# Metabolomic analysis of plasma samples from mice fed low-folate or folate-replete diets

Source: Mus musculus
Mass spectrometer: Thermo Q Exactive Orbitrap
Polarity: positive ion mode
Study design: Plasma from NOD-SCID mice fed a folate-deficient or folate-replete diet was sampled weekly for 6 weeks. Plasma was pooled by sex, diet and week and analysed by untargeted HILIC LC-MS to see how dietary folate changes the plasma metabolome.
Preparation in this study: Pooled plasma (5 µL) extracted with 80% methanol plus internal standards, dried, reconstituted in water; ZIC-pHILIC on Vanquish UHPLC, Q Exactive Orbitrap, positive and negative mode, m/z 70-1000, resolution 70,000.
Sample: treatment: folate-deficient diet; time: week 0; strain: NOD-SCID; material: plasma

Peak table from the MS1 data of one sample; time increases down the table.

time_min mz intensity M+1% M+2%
3.29 233.186 4.5e5 - -
3.29 174.149 2.7e5 - -
3.29 99.044 2.7e5 - -
3.29 195.122 1.9e5 - -
3.29 298.163 1.5e5 - -
3.29 324.845 1.5e5 - -
3.29 105.070 1.4e5 - -
3.29 211.107 1.3e5 - -
3.31 170.123 1.5e6 - -
3.31 170.175 9.4e5 - -
3.31 270.315 7.2e5 24 -
3.31 170.105 4.5e5 - -
3.31 190.132 3.7e5 - -
3.31 269.149 3.2e5 - -
3.31 188.197 2.5e5 - -
3.31 205.086 2.3e5 - -
3.31 98.060 2.0e5 - -
3.31 219.170 1.7e5 - -
3.31 255.133 1.4e5 - -
3.33 270.154 1.2e6 13 -
3.33 421.197 4.6e5 - -
3.33 170.129 4.4e5 - -
3.33 188.135 4.3e5 - -
3.33 329.005 3.3e5 - -
3.33 248.095 2.2e5 - -
3.33 461.107 1.7e5 - -
3.33 260.186 1.7e5 - -
3.33 521.343 1.5e5 - -
3.35 207.123 4.7e5 - -
3.35 188.121 4.4e5 - -
3.35 228.232 2.8e5 - -
3.35 169.105 1.9e5 - -
3.35 338.341 1.3e5 - -
3.35 87.511 1.3e5 - -
3.37 142.128 5.2e5 - -
3.37 121.966 4.4e5 - -
3.37 291.191 4.1e5 - -
3.37 447.092 2.8e5 - -
3.37 242.138 2.0e5 - -
3.37 262.165 1.9e5 - -
3.37 320.170 1.4e5 - -
3.37 208.133 1.1e5 - -
3.39 284.146 6.8e5 - -
3.39 189.124 2.9e5 - -
3.39 233.150 2.4e5 - -
3.39 285.180 2.0e5 - -
3.39 190.017 2.0e5 - -
3.39 211.169 1.6e5 - -
3.39 301.212 1.5e5 - -
3.41 208.094 3.0e5 - -
3.41 142.130 1.5e5 - -
3.41 110.060 1.4e5 - -
3.43 245.138 5.3e5 - -
3.43 146.081 2.4e5 - -
3.43 218.102 1.8e5 - -
3.43 193.122 1.4e5 - -
3.43 109.076 1.3e5 - -
3.43 183.121 1.1e5 - -
3.45 140.118 1.6e5 - -
3.45 404.227 1.6e5 - -
3.45 373.233 1.4e5 - -
3.45 445.164 1.1e5 - -
3.47 127.039 6.0e5 - -
3.47 186.113 5.5e5 - -
3.47 274.165 4.8e5 - -
3.47 200.164 2.9e5 - -
3.47 256.154 1.1e5 - -
3.47 815.694 1.1e5 - -
3.47 120.056 1.1e5 - -
3.49 151.075 1.0e6 11 -
3.49 85.076 7.4e5 - -
3.49 179.107 1.7e5 - -
3.49 389.083 1.3e5 - -
3.49 101.071 1.3e5 - -
3.49 76.039 1.1e5 - -
3.51 140.107 9.6e5 - -
3.51 87.399 2.5e5 - -
3.53 106.086 1.1e6 - -
3.53 185.092 9.1e5 9 -
3.53 250.051 5.7e5 - -
3.53 263.102 5.3e5 - -
3.53 112.051 4.6e5 - -
3.53 285.084 1.9e5 - -
3.53 212.013 1.5e5 - -
3.53 261.153 1.4e5 - -
3.53 272.124 1.4e5 - -
3.53 156.063 1.2e5 - -
3.53 212.081 1.1e5 - -
3.53 128.953 1.1e5 - -
3.55 141.091 8.6e5 - -
3.55 211.144 4.1e5 - -
3.55 225.123 3.8e5 - -
3.55 109.032 2.3e5 - -
3.55 205.107 1.6e5 - -
3.55 244.118 1.5e5 - -
3.57 154.061 1.4e6 - -
3.57 233.092 7.4e5 16 -
3.57 159.102 4.6e5 - -
3.57 212.104 2.5e5 - -
3.57 133.065 2.1e5 - -
3.57 290.159 1.9e5 - -
3.57 195.077 1.8e5 - -
3.57 308.085 1.5e5 - -
3.57 387.248 1.2e5 - -
3.59 286.103 5.6e5 - -
3.59 181.086 5.1e5 - -
3.59 130.065 4.6e5 - -
3.59 212.104 3.3e5 - -
3.59 123.964 2.5e5 - -
3.59 263.139 2.3e5 - -
3.59 199.116 2.1e5 - -
3.61 128.071 8.9e5 - -
3.61 287.160 2.2e5 - -
3.61 113.035 2.0e5 - -
3.63 186.076 1.7e5 - -
3.63 242.079 1.5e5 - -
3.63 229.118 1.3e5 - -
3.65 113.071 3.4e5 - -
3.65 212.085 3.3e5 - -
3.65 111.044 2.5e5 - -
3.65 141.066 1.5e5 - -
3.65 834.091 1.2e5 - -
3.65 155.064 1.1e5 - -
3.67 142.086 1.4e6 8 -
3.67 240.102 3.9e5 27 -
3.67 145.097 3.7e5 - -
3.67 150.091 1.3e5 - -
3.67 318.154 1.2e5 - -
3.69 226.105 1.3e6 11 -
3.69 85.076 6.7e5 - -
3.69 120.044 2.5e5 - -
3.69 85.028 2.2e5 - -
3.69 228.069 2.0e5 - -
3.69 195.122 1.2e5 - -
3.69 735.571 1.2e5 - -
3.69 288.180 1.1e5 - -
3.71 121.040 5.0e5 - -
3.71 242.284 2.0e5 - -
3.71 212.081 1.2e5 - -
3.71 126.055 1.1e5 - -
3.73 158.027 1.4e6 7 -
3.73 118.123 3.5e5 - -
3.73 159.121 3.0e5 - -
3.73 212.176 1.5e5 - -
3.73 375.220 1.5e5 - -
3.75 377.145 3.4e5 - -
3.75 187.097 2.1e5 - -
3.75 129.066 1.6e5 - -
3.75 84.396 1.4e5 - -
3.77 245.149 5.0e5 - -
3.77 151.061 4.0e5 - -
3.77 229.155 3.0e5 - -
3.77 167.082 2.8e5 - -
3.77 146.060 1.8e5 - -
3.77 200.092 1.7e5 - -
3.77 232.142 1.5e5 - -
3.77 262.201 1.4e5 - -
3.77 212.109 1.4e5 - -
3.77 232.145 1.2e5 - -
3.78 374.217 6.3e5 - -
3.78 156.095 3.7e5 - -
3.78 141.055 1.7e5 - -
3.78 128.101 1.7e5 - -
3.78 174.104 1.6e5 - -
3.78 283.140 1.6e5 - -
3.78 312.130 1.1e5 - -
3.78 241.093 1.1e5 - -
3.80 202.107 7.9e5 15 -
3.80 166.086 2.3e5 - -
3.80 262.128 1.9e5 - -
3.80 234.159 1.7e5 - -
3.80 128.082 1.5e5 - -
3.80 261.121 1.3e5 - -
3.82 256.115 3.8e5 - -
3.82 156.091 1.6e5 - -
3.82 396.199 1.6e5 - -
3.82 125.082 1.4e5 - -
3.82 137.082 1.3e5 - -
3.82 212.176 1.3e5 - -
3.84 121.065 1.4e6 - -
3.84 271.074 4.2e5 - -
3.84 87.044 1.5e5 - -
3.84 100.112 1.2e5 - -
3.86 185.081 2.8e5 - -
3.86 218.076 2.1e5 - -
3.86 232.118 1.9e5 - -
3.86 407.181 1.7e5 - -
3.86 139.069 1.6e5 - -
3.86 132.102 1.5e5 - -
3.88 158.106 2.9e5 - -
3.88 212.014 1.2e5 - -
3.88 443.420 1.1e5 - -
3.90 156.095 6.2e5 - -
3.90 124.039 1.8e5 - -
3.90 103.039 1.3e5 - -
3.90 164.092 1.3e5 - -
3.90 382.183 1.2e5 - -
3.92 226.128 6.5e5 - -
3.92 174.104 2.8e5 - -
3.92 139.080 2.2e5 - -
